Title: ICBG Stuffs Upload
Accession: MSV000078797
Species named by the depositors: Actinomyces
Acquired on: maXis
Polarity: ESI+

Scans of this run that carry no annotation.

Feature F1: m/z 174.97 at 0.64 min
TALL [> 50 %]: 138.95; 156.96; 174.98 | MEDIUM [15–50 %]: 66.33; 88.95; 106.99; 108.92; 116.93; 120.02; 122.95; 124.98; 134.94; 140.37; 140.96; 150.99; 155.95; 157.96; 158.95; 158.98; 163.29; 164.99; 172.97 | SHORT [≤ 15 %]: 88.98; 110.07; 120.95; 120.97; 144.80; 152.95

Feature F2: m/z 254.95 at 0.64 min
TALL [> 50 %]: 216.93; 234.95; 236.95 | MEDIUM [15–50 %]: 112.80; 114.00; 120.14; 120.83; 135.98; 139.66; 150.91; 163.93; 166.90; 167.93; 180.92; 185.92; 198.93; 199.92; 200.92; 208.93; 211.90; 217.94; 218.94; 224.91; 230.94; 231.68; 238.97; 252.96; 254.95

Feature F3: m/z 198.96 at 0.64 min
TALL [> 50 %]: 156.97; 174.97 | MEDIUM [15–50 %]: 45.83; 52.40; 53.62; 63.12; 83.12; 110.73; 115.05; 116.93; 120.95; 121.97; 122.95; 131.95; 134.94; 138.95; 139.95; 140.96; 150.24; 152.38; 157.97; 158.62; 158.97; 170.97; 176.88; 176.98; 177.99; 195.00

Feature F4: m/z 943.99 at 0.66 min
TALL [> 50 %]: 778.32; 943.99 | MEDIUM [15–50 %]: 139.93; 698.64; 698.67; 766.58; 790.70; 826.08; 849.54; 944.08 | SHORT [≤ 15 %]: 397.11

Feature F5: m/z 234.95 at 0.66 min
TALL [> 50 %]: 161.11; 174.99; 216.94; 234.95 | MEDIUM [15–50 %]: 76.23; 114.97; 116.97; 120.95; 130.59; 133.92; 136.98; 138.97; 151.92; 152.16; 163.81; 166.97; 168.12; 168.93; 168.98; 176.91; 179.93; 180.92; 195.46; 198.93; 200.92; 200.95; 203.94; 205.91

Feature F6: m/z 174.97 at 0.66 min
TALL [> 50 %]: 138.95; 174.97 | MEDIUM [15–50 %]: 56.16; 58.92; 65.25; 67.19; 115.97; 117.33; 120.95; 122.95; 124.97; 129.01; 129.65; 133.98; 134.97; 136.93; 139.95; 140.96; 151.01; 152.95; 156.96; 157.96; 158.97; 168.72; 175.02 | SHORT [≤ 15 %]: 84.08; 135.81; 169.31

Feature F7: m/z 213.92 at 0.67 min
TALL [> 50 %]: 124.97; 133.98 | MEDIUM [15–50 %]: 73.89; 97.96; 98.46; 106.96; 107.97; 115.97; 116.93; 122.95; 125.47; 125.97; 128.44; 134.98; 136.94; 142.98; 143.98; 147.95; 148.54; 154.96; 164.47; 167.96; 168.93; 172.97; 173.97; 174.96; 196.90; 198.93

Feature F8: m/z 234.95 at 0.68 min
TALL [> 50 %]: 198.93 | MEDIUM [15–50 %]: 93.13; 107.97; 114.79; 118.78; 132.91; 140.92; 143.94; 150.94; 151.92; 152.95; 160.91; 169.92; 170.92; 178.91; 178.93; 180.92; 182.92; 186.94; 200.92; 200.94; 201.92; 208.93; 213.92; 216.94; 217.94; 234.94; 234.95

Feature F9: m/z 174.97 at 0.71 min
TALL [> 50 %]: 106.96; 138.95; 156.96; 174.97 | MEDIUM [15–50 %]: 65.87; 72.23; 75.11; 78.71; 102.08; 103.03; 115.97; 116.93; 120.95; 122.53; 123.23; 125.14; 127.94; 129.84; 133.40; 133.98; 134.97; 139.95; 140.99; 142.98; 155.91; 157.97; 158.97; 163.99

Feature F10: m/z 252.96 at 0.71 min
TALL [> 50 %]: 216.94; 234.95 | MEDIUM [15–50 %]: 55.51; 93.51; 168.93; 186.95; 189.35; 198.93; 200.93; 218.93; 235.95; 236.94; 252.96 | SHORT [≤ 15 %]: 48.12; 149.44; 152.96; 160.91; 163.92; 165.89; 176.96; 180.92; 182.94; 186.93; 193.89; 198.97; 203.91; 216.97; 224.96

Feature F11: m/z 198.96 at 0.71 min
TALL [> 50 %]: 156.96 | MEDIUM [15–50 %]: 49.05; 61.14; 117.69; 120.95; 120.97; 122.95; 128.06; 138.96; 138.97; 171.91; 174.98; 176.98 | SHORT [≤ 15 %]: 67.47; 100.93; 115.98; 120.87; 124.92; 128.95; 139.96; 140.94; 140.96; 156.99; 157.96; 158.97; 166.95; 189.03; 192.98

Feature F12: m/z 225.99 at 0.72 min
TALL [> 50 %]: 45.08; 104.98; 117.94; 156.98; 174.99 | MEDIUM [15–50 %]: 69.09; 102.76; 104.96; 119.08; 120.95; 133.91; 138.96; 140.97; 145.93; 146.96; 148.95; 153.95; 160.91; 184.97; 188.98; 190.99; 194.92; 196.92; 207.04 | SHORT [≤ 15 %]: 45.14

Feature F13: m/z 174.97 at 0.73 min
TALL [> 50 %]: 122.95; 138.95; 156.96; 174.97 | MEDIUM [15–50 %]: 58.65; 60.18; 73.27; 78.30; 88.95; 94.60; 98.46; 106.96; 116.93; 116.98; 120.96; 124.97; 133.95; 133.98; 136.94; 136.97; 140.96; 157.97; 158.97; 163.96 | SHORT [≤ 15 %]: 97.99; 102.38; 134.97; 148.96

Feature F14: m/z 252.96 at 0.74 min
TALL [> 50 %]: 183.91; 198.93; 216.94; 234.95; 235.95; 236.95 | MEDIUM [15–50 %]: 85.60; 88.11; 94.84; 131.50; 149.58; 152.95; 156.97; 159.55; 163.40; 170.13; 171.43; 174.41; 177.07; 178.92; 180.92; 189.34; 193.94; 200.94; 201.93; 204.94; 232.86; 236.04

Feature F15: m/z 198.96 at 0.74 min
TALL [> 50 %]: 120.96; 158.97; 174.97 | MEDIUM [15–50 %]: 47.80; 50.19; 63.06; 65.61; 81.54; 87.93; 89.16; 103.41; 104.07; 116.17; 116.95; 121.96; 134.95; 138.13; 138.96; 149.98; 150.95; 152.96; 156.97; 157.97; 162.98; 166.96; 175.97; 186.94; 192.96

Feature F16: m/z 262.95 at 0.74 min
TALL [> 50 %]: 139.99; 162.00; 185.90; 191.93; 198.93; 202.95; 228.10; 234.95; 235.94; 246.98 | MEDIUM [15–50 %]: 95.05; 121.64; 180.92; 185.88; 191.73; 198.96; 200.92; 204.94; 207.04; 216.94; 220.93; 226.92; 236.95; 240.42; 240.94; 246.89; 249.86; 260.92

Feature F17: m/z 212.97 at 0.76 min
TALL [> 50 %]: 97.96; 133.98 | MEDIUM [15–50 %]: 47.03; 54.23; 62.13; 62.15; 88.95; 93.02; 100.23; 105.27; 106.96; 107.47; 115.97; 116.93; 124.97; 127.94; 134.98; 138.95; 142.98; 143.98; 144.00; 145.49; 151.99; 154.95; 156.98; 163.96; 173.98; 198.92

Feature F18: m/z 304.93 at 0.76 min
TALL [> 50 %]: 227.88; 238.87; 263.90 | MEDIUM [15–50 %]: 105.17; 145.07; 172.90; 194.91; 198.96; 209.88; 210.92; 212.94; 215.89; 225.90; 234.94; 235.88; 237.88; 239.87; 244.94; 245.85; 245.89; 247.38; 255.88; 261.91; 264.90; 269.92; 279.91; 283.93; 290.89

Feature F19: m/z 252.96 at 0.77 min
TALL [> 50 %]: 198.93; 216.94; 234.95 | MEDIUM [15–50 %]: 90.89; 138.34; 168.92; 174.98; 183.96; 187.91; 190.42; 195.38; 200.92; 208.92; 217.93; 218.94; 235.95; 236.95; 239.94; 252.96 | SHORT [≤ 15 %]: 100.37; 115.97; 135.91; 149.91; 154.03; 163.96; 180.88; 199.42; 250.93

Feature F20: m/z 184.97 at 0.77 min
TALL [> 50 %]: 115.97; 124.97; 133.98 | MEDIUM [15–50 %]: 57.81; 91.62; 97.96; 100.96; 102.96; 104.98; 106.96; 112.56; 116.93; 120.95; 125.47; 127.94; 133.75; 134.05; 134.98; 135.76; 138.96; 142.98; 143.48; 143.99; 156.95; 170.96; 173.47; 175.03; 184.96

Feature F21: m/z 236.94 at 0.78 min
TALL [> 50 %]: 198.93; 234.95 | MEDIUM [15–50 %]: 73.38; 79.54; 104.96; 113.97; 121.18; 132.24; 146.91; 149.91; 156.58; 160.95; 180.92; 181.91; 182.92; 188.03; 191.00; 191.06; 193.44; 194.91; 199.93; 200.94; 206.08; 208.93; 210.92; 215.35; 216.94; 233.44

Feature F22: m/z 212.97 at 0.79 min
TALL [> 50 %]: 115.97; 124.97; 133.98; 134.94; 191.94 | MEDIUM [15–50 %]: 88.95; 97.96; 106.96; 112.88; 112.96; 121.35; 125.97; 130.44; 134.48; 134.97; 138.97; 140.97; 142.98; 144.99; 156.97; 161.95; 170.96; 172.97; 174.97; 176.89; 179.04; 184.96; 194.92

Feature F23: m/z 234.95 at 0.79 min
TALL [> 50 %]: 168.92; 198.93; 216.94; 234.95 | MEDIUM [15–50 %]: 50.11; 50.85; 74.07; 78.94; 81.19; 104.96; 115.37; 122.96; 126.20; 130.40; 158.92; 165.91; 169.93; 180.92; 186.93; 190.41; 203.93; 208.92; 213.94; 214.96; 218.60; 219.94; 231.43; 232.96

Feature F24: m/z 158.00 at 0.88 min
TALL [> 50 %]: 97.96; 106.97; 107.47; 115.97; 124.97; 125.47; 133.98; 134.94; 134.99; 135.48; 142.99; 143.99 | MEDIUM [15–50 %]: 64.23; 97.00; 104.90; 116.97; 127.31; 133.93; 138.95; 152.95; 154.98; 155.97 | SHORT [≤ 15 %]: 116.62; 135.94

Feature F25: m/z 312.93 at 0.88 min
TALL [> 50 %]: 259.90; 278.91; 294.91 | MEDIUM [15–50 %]: 52.44; 119.91; 158.93; 159.39; 195.92; 214.91; 216.94; 225.08; 227.89; 233.90; 236.90; 240.89; 256.87; 258.89; 261.90; 262.92; 269.90; 269.92; 273.88; 275.49; 276.91; 277.91; 286.90; 296.91; 310.95

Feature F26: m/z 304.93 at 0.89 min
TALL [> 50 %]: 181.48; 245.90; 263.90 | MEDIUM [15–50 %]: 99.05; 140.07; 147.60; 156.97; 158.06; 159.00; 161.09; 162.94; 172.40; 180.89; 188.39; 193.07; 209.86; 227.88; 234.95; 237.88; 244.94; 251.92; 261.91; 262.95; 263.94; 269.93; 277.91; 280.92; 290.90

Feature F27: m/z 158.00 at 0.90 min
TALL [> 50 %]: 97.96; 115.97; 133.98 | MEDIUM [15–50 %]: 77.10; 88.95; 100.48; 106.96; 107.46; 108.96; 116.94; 117.93; 125.47; 131.02; 134.47; 134.94; 138.95; 143.98; 152.95 | SHORT [≤ 15 %]: 60.55; 116.96; 117.04; 121.95; 125.68; 134.33; 136.16; 137.00; 144.33

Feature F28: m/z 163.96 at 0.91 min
TALL [> 50 %]: 133.98 | MEDIUM [15–50 %]: 59.68; 76.43; 97.96; 98.95; 107.05; 107.09; 107.47; 115.97; 116.93; 124.98; 125.48; 127.94; 128.94; 134.00; 134.47; 134.94; 135.08; 136.98; 138.94; 140.03; 142.98; 163.97 | SHORT [≤ 15 %]: 107.20

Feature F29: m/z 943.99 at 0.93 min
TALL [> 50 %]: 702.86; 943.99 | MEDIUM [15–50 %]: 312.44; 927.85; 944.16 | SHORT [≤ 15 %]: 138.18; 195.58

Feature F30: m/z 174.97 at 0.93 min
TALL [> 50 %]: 138.95; 156.96; 174.97 | MEDIUM [15–50 %]: 50.85; 59.11; 59.60; 86.64; 86.88; 106.96; 115.97; 116.93; 116.95; 119.59; 119.94; 120.95; 122.95; 127.94; 133.98; 134.94; 140.96; 142.98; 143.49; 146.01; 163.97; 168.93; 175.01 | SHORT [≤ 15 %]: 137.13; 158.97
